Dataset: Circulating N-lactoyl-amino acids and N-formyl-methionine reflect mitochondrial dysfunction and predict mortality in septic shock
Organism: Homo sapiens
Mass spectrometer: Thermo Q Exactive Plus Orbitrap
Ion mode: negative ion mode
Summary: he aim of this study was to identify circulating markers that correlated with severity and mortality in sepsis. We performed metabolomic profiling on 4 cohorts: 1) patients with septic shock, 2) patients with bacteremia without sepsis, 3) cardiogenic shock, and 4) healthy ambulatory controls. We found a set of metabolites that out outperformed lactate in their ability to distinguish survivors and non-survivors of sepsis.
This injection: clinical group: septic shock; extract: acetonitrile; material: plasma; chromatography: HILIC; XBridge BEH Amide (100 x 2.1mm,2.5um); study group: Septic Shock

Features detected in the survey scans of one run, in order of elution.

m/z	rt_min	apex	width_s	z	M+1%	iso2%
733.550	1.83	7.5e4	7	-	-	-
203.129	1.83	6.5e4	17	-	-	-
169.018	1.83	5.3e4	13	-	-	-
483.223	1.83	4.6e4	7	-	-	-
101.981	1.83	4.2e4	7	-	-	-
166.015	1.83	4.1e4	14	-	-	-
158.090	1.83	3.6e4	6	-	-	-
112.052	1.83	3.5e4	21	-	-	-
211.044	1.83	3.0e4	8	-	-	-
117.030	1.85	6.0e5	10	-	-	-
221.585	1.85	4.0e5	20	-	-	-
438.137	1.85	2.4e5	8	1	26	-
207.066	1.85	2.0e5	17	-	-	-
130.066	1.85	1.1e5	14	-	-	-
243.992	1.85	1.0e5	12	-	-	-
222.114	1.85	9.2e4	8	-	-	-
147.012	1.85	8.2e4	12	-	-	-
179.995	1.85	7.1e4	12	-	-	-
211.098	1.85	6.7e4	8	-	-	-
153.019	1.85	5.9e4	17	-	-	-
861.550	1.85	5.2e4	5	-	-	-
110.036	1.85	4.9e4	17	-	-	-
112.040	1.85	3.5e4	19	-	-	-
313.120	1.85	2.9e4	11	-	-	-
116.043	1.87	9.0e5	5	-	-	-
134.007	1.87	4.9e5	14	1	6	-
336.038	1.87	4.4e5	11	1	5	15
171.103	1.87	1.9e5	45	-	-	-
133.051	1.87	1.5e5	10	-	-	-
331.061	1.87	1.3e5	8	-	-	-
329.650	1.87	1.2e5	15	-	-	-
443.174	1.87	1.2e5	19	-	-	-
427.270	1.87	9.7e4	8	-	-	-
115.023	1.87	9.5e4	11	-	-	-
685.229	1.87	7.1e4	7	-	-	-
389.270	1.87	7.0e4	20	-	-	-
133.992	1.87	6.6e4	11	-	-	-
237.062	1.87	4.3e4	8	-	-	-
213.017	1.87	3.6e4	8	-	-	-
162.020	1.87	3.5e4	12	-	-	-
88.004	1.87	3.3e4	14	-	-	-
150.002	1.87	3.1e4	18	-	-	-
244.932	1.87	3.1e4	12	-	-	-
120.038	1.87	3.0e4	15	-	-	-
145.051	1.87	2.9e4	10	-	-	-
113.097	1.89	7.8e5	14	1	10	-
243.056	1.89	2.6e5	12	-	-	-
600.285	1.89	1.3e5	8	-	-	-
127.076	1.89	1.2e5	20	-	-	-
511.164	1.89	9.7e4	8	-	-	-
148.019	1.89	7.3e4	7	-	-	-
690.206	1.89	6.8e4	12	-	-	-
149.061	1.89	4.3e4	19	-	-	-
199.018	1.89	4.2e4	7	-	-	-
439.374	1.89	4.1e4	7	-	-	-
268.998	1.89	3.4e4	12	-	-	-
335.222	1.89	3.3e4	8	-	-	-
114.017	1.89	3.2e4	7	-	-	-
156.024	1.91	1.2e5	11	-	-	-
211.030	1.91	1.1e5	12	-	-	-
233.039	1.91	8.3e4	21	-	-	-
108.020	1.91	8.2e4	14	-	-	-
186.077	1.91	7.2e4	20	-	-	-
249.113	1.91	7.2e4	14	-	-	-
122.025	1.91	5.7e4	41	-	-	-
83.036	1.91	5.6e4	8	-	-	-
212.037	1.91	5.6e4	11	-	-	-
353.093	1.91	5.0e4	8	-	-	-
163.113	1.91	2.9e4	11	-	-	-
87.045	1.93	5.7e5	19	-	-	-
78.595	1.93	5.1e5	9	-	-	-
205.044	1.93	5.1e5	17	1	13	-
78.593	1.93	1.1e5	12	-	-	-
221.067	1.93	5.0e4	32	-	-	-
125.900	1.93	4.3e4	8	-	-	-
330.093	1.93	3.9e4	14	-	-	-
180.038	1.93	3.1e4	7	-	-	-
254.982	1.95	6.8e5	7	1	9	-
96.960	1.95	6.8e4	13	-	-	-
156.001	1.95	5.2e4	32	-	-	-
95.014	1.95	4.3e4	11	-	-	-
134.047	1.95	4.0e4	25	-	-	-
223.055	1.95	3.2e4	5	-	-	-
85.005	1.97	7.5e5	8	-	-	-
509.170	1.97	2.2e5	11	1	30	-
175.025	1.97	1.4e5	33	-	-	-
375.144	1.97	1.2e5	14	-	-	-
394.097	1.97	9.5e4	20	-	-	-
160.040	1.97	7.8e4	12	-	-	-
288.610	1.97	7.1e4	8	-	-	-
457.171	1.97	4.9e4	17	-	-	-
151.040	1.99	3.9e5	6	-	-	-
252.070	1.99	2.9e5	25	-	-	-
253.072	1.99	2.2e5	13	-	-	-
116.080	1.99	1.5e5	15	-	-	-
125.036	1.99	1.5e5	15	-	-	-
255.056	1.99	1.2e5	19	-	-	-
115.037	1.99	1.2e5	7	-	-	-
491.190	1.99	9.8e4	12	-	-	-
163.051	1.99	6.3e4	14	-	-	-
222.992	1.99	5.9e4	12	-	-	-
187.098	1.99	4.9e4	26	-	-	-
347.171	1.99	4.3e4	21	-	-	-
145.041	1.99	4.0e4	11	-	-	-
171.020	1.99	3.2e4	21	-	-	-
78.595	2.00	8.0e5	5	-	-	-
729.311	2.00	3.1e5	12	1	39	12
437.143	2.00	2.8e5	15	-	-	-
80.916	2.00	2.8e5	4	-	-	-
453.086	2.00	2.7e5	13	1	30	-
78.706	2.00	2.7e5	12	-	-	-
78.918	2.00	1.9e5	4	-	-	-
653.214	2.00	1.8e5	9	1	32	-
197.043	2.00	1.6e5	14	-	-	-
188.072	2.00	1.2e5	18	-	-	-
354.146	2.00	9.4e4	11	-	-	-
411.120	2.00	8.4e4	13	-	-	-
356.809	2.00	7.4e4	12	-	-	-
115.081	2.00	6.6e4	14	-	-	-
745.284	2.00	6.4e4	15	-	-	-
255.160	2.00	5.6e4	45	-	-	-
534.251	2.00	5.4e4	12	-	-	-
271.094	2.00	5.3e4	11	-	-	-
136.991	2.00	4.7e4	24	-	-	-
143.021	2.00	4.3e4	45	-	-	-
295.808	2.00	4.1e4	26	-	-	-
171.056	2.00	3.2e4	25	-	-	-
533.203	2.00	3.1e4	6	-	-	-
299.046	2.02	4.7e5	20	-	-	-
242.176	2.02	3.7e5	20	1	17	-
115.044	2.02	2.2e5	13	-	-	-
353.382	2.02	2.1e5	25	1	19	-
391.286	2.02	1.7e5	24	-	-	-
147.045	2.02	1.5e5	19	-	-	-
469.208	2.02	1.4e5	15	1	21	-
117.044	2.02	1.3e5	14	-	-	-
117.019	2.02	1.1e5	17	-	-	-
353.119	2.02	9.0e4	32	-	-	-
439.181	2.02	8.7e4	12	-	-	-
353.067	2.02	7.5e4	24	-	-	-
132.996	2.02	6.3e4	12	-	-	-
240.057	2.02	6.2e4	12	-	-	-
353.113	2.02	5.9e4	17	-	-	-
88.049	2.02	3.9e4	14	-	-	-
301.041	2.02	3.6e4	5	-	-	-
86.008	2.02	3.0e4	9	-	-	-
110.025	2.02	2.9e4	11	-	-	-
179.035	2.04	2.6e5	19	-	-	-
115.044	2.04	1.4e5	7	-	-	-
114.936	2.04	1.1e5	27	-	-	-
519.224	2.04	8.4e4	21	-	-	-
462.222	2.04	6.1e4	31	-	-	-
115.000	2.04	5.4e4	15	-	-	-
115.046	2.04	5.1e4	8	-	-	-
453.117	2.04	4.7e4	18	-	-	-
87.020	2.04	4.6e4	29	-	-	-
111.009	2.04	4.5e4	9	-	-	-
130.041	2.04	3.6e4	11	-	-	-
517.286	2.04	3.6e4	8	-	-	-
135.895	2.04	3.6e4	8	-	-	-
118.005	2.04	3.3e4	27	-	-	-
126.019	2.04	3.2e4	12	-	-	-
72.993	2.06	2.5e5	5	-	-	-
95.025	2.06	2.3e5	48	-	-	-
352.946	2.06	1.1e5	15	-	-	-
317.099	2.06	6.8e4	11	-	-	-
357.172	2.06	5.8e4	21	-	-	-
221.078	2.06	4.1e4	7	-	-	-
583.381	2.06	3.3e4	13	-	-	-
83.025	2.08	6.5e5	6	-	-	-
71.014	2.08	2.0e5	11	-	-	-
375.606	2.08	1.6e5	14	-	-	-
145.087	2.08	1.5e5	49	-	-	-
373.607	2.08	1.1e5	14	-	-	-
124.052	2.08	1.1e5	12	-	-	-
885.550	2.08	1.1e5	11	1	74	-
353.241	2.08	8.9e4	18	-	-	-
436.167	2.08	7.8e4	33	-	-	-
433.390	2.08	6.5e4	9	-	-	-
427.179	2.08	5.9e4	24	-	-	-
861.550	2.08	5.7e4	9	-	-	-
257.176	2.08	4.8e4	14	-	-	-
97.733	2.08	4.3e4	12	-	-	-
434.776	2.08	4.2e4	12	-	-	-
104.026	2.08	3.9e4	25	-	-	-
848.495	2.08	3.6e4	11	-	-	-
178.062	2.08	3.5e4	12	-	-	-
303.681	2.10	1.9e5	14	-	-	-
184.106	2.10	5.6e4	11	-	-	-
205.901	2.10	5.2e4	7	-	-	-
140.919	2.12	8.9e5	12	-	-	-
151.040	2.12	7.2e5	15	-	-	-
115.004	2.12	5.5e5	13	-	-	-
224.763	2.12	2.7e5	15	-	-	-
305.680	2.12	1.1e5	15	-	-	-
380.970	2.12	9.3e4	9	-	-	-
466.205	2.12	9.2e4	8	-	-	-
121.033	2.12	9.1e4	7	-	-	-
378.972	2.12	9.0e4	11	-	-	-
331.655	2.12	8.2e4	11	-	-	-
160.991	2.12	7.8e4	15	-	-	-
243.765	2.12	5.8e4	12	-	-	-
135.020	2.12	4.7e4	33	-	-	-
184.823	2.14	4.7e5	11	-	-	-
222.765	2.14	3.4e5	18	-	-	-
107.050	2.14	2.2e5	6	-	-	-
169.850	2.14	1.8e5	18	-	-	-
160.843	2.14	1.7e5	9	-	-	-
198.799	2.14	1.5e5	11	3	43	-
228.575	2.14	1.4e5	36	-	-	-
248.768	2.14	8.4e4	13	-	-	-
200.797	2.14	8.3e4	12	-	-	-
196.801	2.14	7.6e4	11	-	-	-
119.050	2.14	7.5e4	20	-	-	-
156.013	2.14	7.1e4	116	-	-	-
543.142	2.14	6.9e4	13	-	-	-
716.318	2.14	6.5e4	28	-	-	-
177.870	2.14	6.4e4	6	-	-	-
300.049	2.14	6.2e4	17	-	-	-
171.848	2.14	6.1e4	19	-	-	-
250.766	2.14	5.8e4	12	-	-	-
294.688	2.14	5.4e4	12	-	-	-
312.227	2.14	4.8e4	20	-	-	-
331.131	2.14	4.6e4	14	-	-	-
245.763	2.14	4.0e4	7	-	-	-
220.887	2.14	3.2e4	13	-	-	-
336.160	2.16	8.5e5	17	2	40	-
353.179	2.16	6.2e5	30	-	-	-
180.827	2.16	4.7e5	12	-	-	-
435.117	2.16	3.0e5	9	-	-	-
301.683	2.16	1.5e5	15	-	-	-
167.852	2.16	1.4e5	19	-	-	-
447.206	2.16	1.2e5	24	-	-	-
435.125	2.16	1.2e5	8	-	-	-
339.002	2.16	1.2e5	8	-	-	-
337.004	2.16	1.1e5	8	-	-	-
213.588	2.16	1.1e5	9	-	-	-
158.845	2.16	9.4e4	8	-	-	-
176.850	2.16	8.9e4	17	-	-	-
108.274	2.16	8.5e4	15	-	-	-
108.773	2.16	8.3e4	18	-	-	-
162.841	2.16	7.3e4	9	-	-	-
296.687	2.16	7.1e4	9	-	-	-
405.265	2.16	6.2e4	14	-	-	-
576.250	2.16	6.2e4	11	-	-	-
581.366	2.16	6.1e4	14	-	-	-
574.252	2.16	6.0e4	9	-	-	-
435.390	2.16	6.0e4	9	-	-	-
579.350	2.16	5.4e4	25	-	-	-
558.975	2.16	3.8e4	8	-	-	-
218.896	2.16	3.8e4	9	-	-	-
470.230	2.16	3.7e4	18	-	-	-
241.768	2.16	3.4e4	7	-	-	-
454.172	2.18	2.8e5	19	1	30	-
100.004	2.18	2.3e5	17	-	-	-
93.035	2.18	1.8e5	21	-	-	-
352.934	2.18	1.8e5	6	-	-	-
232.975	2.18	1.3e5	8	-	-	-
117.019	2.18	1.3e5	9	-	-	-
220.767	2.18	1.2e5	19	-	-	-
471.043	2.18	8.5e4	12	-	-	-
152.043	2.18	6.7e4	19	-	-	-
182.840	2.18	5.5e4	14	-	-	-
286.732	2.18	4.5e4	7	-	-	-
114.986	2.18	4.5e4	9	-	-	-
254.951	2.18	4.1e4	11	-	-	-
112.040	2.18	3.0e4	14	-	-	-
111.020	2.20	5.4e5	5	-	-	-
72.993	2.20	3.9e5	12	-	-	-
433.112	2.20	3.1e5	17	-	-	-
311.223	2.20	2.3e5	25	-	-	-
179.844	2.20	2.1e5	14	1	14	96
257.078	2.20	9.8e4	12	-	-	-
270.120	2.20	6.1e4	14	-	-	-
132.020	2.20	5.1e4	55	-	-	-
207.051	2.20	4.5e4	25	-	-	-
563.347	2.20	4.1e4	9	-	-	-
211.073	2.22	8.3e5	12	-	-	-
122.033	2.22	6.3e5	9	1	8	13
119.035	2.22	5.6e5	20	-	-	-
78.595	2.22	1.9e5	6	-	-	-
426.055	2.22	1.8e5	23	-	-	-
354.183	2.22	1.7e5	30	-	-	-
471.064	2.22	1.4e5	11	-	-	-
537.332	2.22	1.3e5	18	-	-	-
230.977	2.22	1.2e5	9	-	-	-
105.038	2.22	1.0e5	15	-	-	-
464.696	2.22	9.6e4	9	-	-	-
329.657	2.22	7.2e4	11	-	-	-
203.033	2.22	6.7e4	18	-	-	-
473.041	2.22	6.1e4	15	-	-	-
141.019	2.22	5.2e4	19	-	-	-
299.685	2.22	5.1e4	11	-	-	-
102.038	2.22	4.3e4	24	-	-	-
77.015	2.22	4.0e4	22	-	-	-
77.040	2.22	3.8e4	7	-	-	-
97.520	2.22	3.7e4	14	-	-	-
353.184	2.24	8.7e5	31	1	20	-
455.069	2.24	4.0e5	17	1	25	103
115.076	2.24	2.6e5	33	-	-	-
353.197	2.24	1.7e5	28	-	-	-
377.603	2.24	1.2e5	14	-	-	-
473.062	2.24	1.0e5	12	-	-	-
576.231	2.24	8.9e4	21	-	-	-
255.115	2.24	6.7e4	17	-	-	-
215.083	2.24	5.7e4	21	-	-	-
175.051	2.24	5.3e4	27	-	-	-
101.026	2.24	4.7e4	9	-	-	-
180.838	2.24	4.6e4	8	-	-	-
197.057	2.24	4.6e4	12	-	-	-
158.989	2.24	2.9e4	8	-	-	-
111.020	2.26	8.3e5	7	1	10	-
183.103	2.26	3.3e5	28	-	-	-
321.003	2.26	2.9e5	9	-	-	-
102.028	2.26	2.0e5	17	-	-	-
282.117	2.26	1.8e5	24	1	17	-
288.610	2.26	1.4e5	13	-	-	-
582.378	2.26	1.2e5	30	-	-	-
343.086	2.26	8.2e4	19	-	-	-
541.145	2.26	8.1e4	15	-	-	-
354.135	2.26	6.1e4	9	-	-	-
173.036	2.26	5.8e4	29	-	-	-
233.155	2.26	5.0e4	19	-	-	-
134.047	2.26	4.4e4	40	-	-	-
106.047	2.26	4.0e4	7	-	-	-
554.346	2.28	6.0e5	23	1	27	-
578.247	2.28	3.3e5	30	1	30	-
88.292	2.28	2.8e5	32	-	-	-
167.083	2.28	2.8e5	19	-	-	-
319.005	2.28	2.7e5	9	-	-	-
510.253	2.28	2.0e5	18	1	33	-
580.363	2.28	1.5e5	22	-	-	-
715.315	2.28	1.4e5	26	-	-	-
174.043	2.28	1.3e5	29	-	-	-
78.706	2.28	1.3e5	6	-	-	-
113.036	2.28	1.2e5	13	-	-	-
140.986	2.28	7.4e4	14	-	-	-
848.494	2.28	6.1e4	8	-	-	-
198.114	2.28	5.9e4	19	-	-	-
477.174	2.28	5.8e4	11	-	-	-
88.543	2.28	4.9e4	31	-	-	-
268.105	2.28	4.9e4	26	-	-	-
120.057	2.28	4.8e4	49	-	-	-
313.078	2.28	3.4e4	13	-	-	-
267.124	2.30	7.1e5	23	1	17	-
438.177	2.30	3.7e5	31	-	-	-
435.163	2.30	3.7e5	33	-	-	-
132.075	2.30	3.2e5	6	-	-	-
729.311	2.30	2.8e5	9	1	45	32
461.219	2.30	2.5e5	30	-	-	-
465.704	2.30	1.5e5	23	-	-	-
218.046	2.30	9.3e4	21	-	-	-
225.052	2.30	9.1e4	8	-	-	-
439.234	2.30	8.6e4	11	-	-	-
175.113	2.30	5.8e4	16	-	-	-
538.335	2.30	4.5e4	19	-	-	-
111.009	2.30	4.2e4	16	-	-	-
78.595	2.32	4.5e5	7	-	-	-
228.073	2.32	4.3e5	34	-	-	-
453.086	2.32	3.7e5	12	1	28	-
353.132	2.32	3.2e5	32	-	-	-
578.346	2.32	2.0e5	24	-	-	-
113.061	2.32	1.7e5	19	-	-	-
125.047	2.32	1.5e5	13	-	-	-
106.044	2.32	1.1e5	15	-	-	-
451.138	2.32	8.5e4	11	-	-	-
521.251	2.32	8.2e4	15	-	-	-
331.191	2.32	6.8e4	12	-	-	-
123.056	2.32	5.0e4	54	-	-	-
437.193	2.32	4.7e4	9	-	-	-
80.483	2.32	4.7e4	6	-	-	-
130.041	2.32	3.6e4	11	-	-	-
78.818	2.32	3.3e4	6	-	-	-
598.213	2.32	3.2e4	7	-	-	-
239.079	2.34	8.3e5	13	1	12	-
199.109	2.34	3.1e5	11	-	-	-
745.307	2.34	2.1e5	11	1	43	-
370.136	2.34	2.0e5	26	2	49	-
130.066	2.34	1.8e5	16	-	-	-
352.938	2.34	1.7e5	6	-	-	-
80.372	2.34	1.0e5	11	-	-	-
438.147	2.34	8.0e4	13	-	-	-
356.808	2.34	7.9e4	15	-	-	-
349.571	2.34	7.5e4	21	-	-	-
183.027	2.34	5.5e4	16	-	-	-
280.236	2.34	4.9e4	10	-	-	-
140.072	2.34	3.8e4	13	-	-	-
95.014	2.34	3.6e4	12	-	-	-
174.056	2.36	2.3e5	22	-	-	-
179.071	2.36	7.6e4	11	-	-	-
133.076	2.36	3.9e4	16	-	-	-
389.138	2.38	9.4e5	17	1	19	-
223.061	2.38	8.8e5	7	1	13	-
309.207	2.38	3.1e5	26	1	18	-
129.019	2.38	1.4e5	22	-	-	-
593.247	2.38	1.3e5	11	1	42	-
524.279	2.38	1.3e5	21	-	-	-
259.130	2.38	1.0e5	12	-	-	-
721.309	2.38	6.3e4	12	1	62	-
181.054	2.40	3.6e5	10	1	8	-
